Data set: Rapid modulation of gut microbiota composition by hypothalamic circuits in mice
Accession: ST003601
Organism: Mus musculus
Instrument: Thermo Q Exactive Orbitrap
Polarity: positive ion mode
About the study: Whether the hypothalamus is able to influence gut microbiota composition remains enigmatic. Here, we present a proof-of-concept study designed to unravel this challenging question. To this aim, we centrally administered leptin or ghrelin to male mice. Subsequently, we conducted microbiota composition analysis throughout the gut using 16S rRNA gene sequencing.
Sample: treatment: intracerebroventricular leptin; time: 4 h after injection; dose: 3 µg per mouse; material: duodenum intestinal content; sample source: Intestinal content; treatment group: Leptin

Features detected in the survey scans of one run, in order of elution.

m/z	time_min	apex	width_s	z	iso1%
415.2181	3.87	8.3e4	16	-	-
316.1501	3.87	6.8e4	16	-	-
419.2245	3.87	6.7e4	13	-	-
442.2655	3.87	5.9e4	33	-	-
407.1922	3.87	4.5e4	16	-	-
183.0765	3.87	4.0e4	16	-	-
324.1550	3.87	3.2e4	23	-	-
118.0862	3.92	1.0e6	23	-	-
464.2820	3.92	8.5e5	56	-	-
326.2070	3.92	3.2e5	13	-	-
371.1921	3.92	1.7e5	20	-	-
440.2500	3.92	1.5e5	23	-	-
533.3249	3.92	1.2e5	40	1	39
442.2296	3.92	7.2e4	13	-	-
172.2058	3.92	6.1e4	13	-	-
196.1332	3.92	4.9e4	33	-	-
550.3405	3.92	4.8e4	23	-	-
86.0235	3.92	4.7e4	82	-	-
472.2763	3.92	4.3e4	62	-	-
456.2814	3.92	3.4e4	26	-	-
155.1542	3.98	6.3e5	10	-	-
83.0405	3.98	2.2e5	29	-	-
220.1001	3.98	2.0e5	26	1	14
335.2325	3.98	1.1e5	13	-	-
403.1644	3.98	1.0e5	23	-	-
236.2007	3.98	4.3e4	39	-	-
218.1651	3.98	3.2e4	23	-	-
226.1226	4.03	1.4e6	13	-	-
212.1181	4.03	8.5e5	13	1	15
545.2928	4.03	1.6e5	17	1	23
580.2429	4.03	1.6e5	20	1	33
517.3620	4.03	1.2e5	30	-	-
562.3195	4.03	9.7e4	17	-	-
211.1077	4.03	3.1e4	23	-	-
122.0964	4.09	7.6e5	26	1	10
173.1324	4.09	7.1e5	13	-	-
222.1851	4.09	2.5e5	20	-	-
83.0808	4.09	1.9e5	23	-	-
315.2639	4.09	8.7e4	10	-	-
186.2216	4.09	8.0e4	20	-	-
543.2589	4.09	5.3e4	13	-	-
129.3309	4.09	4.9e4	43	-	-
95.0852	4.09	3.2e4	62	-	-
151.0614	4.14	1.3e6	16	-	-
60.0447	4.14	3.6e5	23	-	-
67.0418	4.14	2.8e5	23	-	-
180.1382	4.14	2.6e5	13	-	-
227.1388	4.14	2.1e5	20	-	-
346.3219	4.14	1.2e5	20	-	-
329.1817	4.14	9.6e4	16	-	-
601.3192	4.14	6.3e4	20	-	-
165.1385	4.14	3.5e4	20	-	-
534.3568	4.14	3.2e4	36	-	-
444.3834	4.20	7.7e5	16	1	34
188.2008	4.20	5.6e5	13	-	-
446.3996	4.20	4.0e5	13	-	-
104.0528	4.20	1.8e5	16	-	-
240.1956	4.20	7.5e4	16	-	-
162.1276	4.20	6.8e4	13	-	-
204.1495	4.20	6.1e4	13	-	-
310.0589	4.20	3.4e4	13	-	-
312.1914	4.25	1.1e6	16	1	16
102.0913	4.25	6.6e5	65	-	-
414.3363	4.25	4.8e5	13	-	-
442.3676	4.25	1.8e5	16	1	41
332.2976	4.25	1.6e5	16	-	-
375.1870	4.25	1.5e5	20	-	-
496.3266	4.25	1.2e5	20	1	31
326.1091	4.25	1.1e5	16	-	-
215.1389	4.25	1.1e5	23	-	-
387.1870	4.25	9.6e4	16	-	-
301.2481	4.25	8.3e4	26	-	-
513.3533	4.25	7.2e4	16	-	-
100.0393	4.25	6.0e4	170	-	-
348.1761	4.25	4.5e4	13	-	-
238.1434	4.25	3.8e4	56	-	-
110.0545	4.25	3.1e4	20	-	-
496.2720	4.31	4.9e5	20	1	29
514.2833	4.31	3.0e5	23	-	-
158.0997	4.31	2.4e5	10	-	-
261.1078	4.31	1.8e5	16	-	-
320.1601	4.31	1.6e5	20	-	-
226.1435	4.31	1.5e5	20	-	-
196.1696	4.31	1.3e5	20	-	-
526.2867	4.31	9.2e4	39	-	-
661.3183	4.31	7.5e4	23	-	-
440.3519	4.31	5.8e4	13	-	-
601.3553	4.31	4.4e4	13	-	-
417.2340	4.31	4.4e4	16	-	-
132.8257	4.31	4.3e4	13	-	-
148.0603	4.31	3.7e4	13	-	-
139.1230	4.31	3.1e4	16	-	-
355.3395	4.31	3.1e4	20	-	-
781.3794	4.36	3.8e5	13	1	40
430.3675	4.36	2.6e5	23	1	30
767.4002	4.36	2.3e5	13	1	52
219.0974	4.36	1.7e5	16	-	-
499.2917	4.36	6.4e4	29	-	-
372.3467	4.41	8.9e5	16	1	23
160.1695	4.41	7.3e5	16	-	-
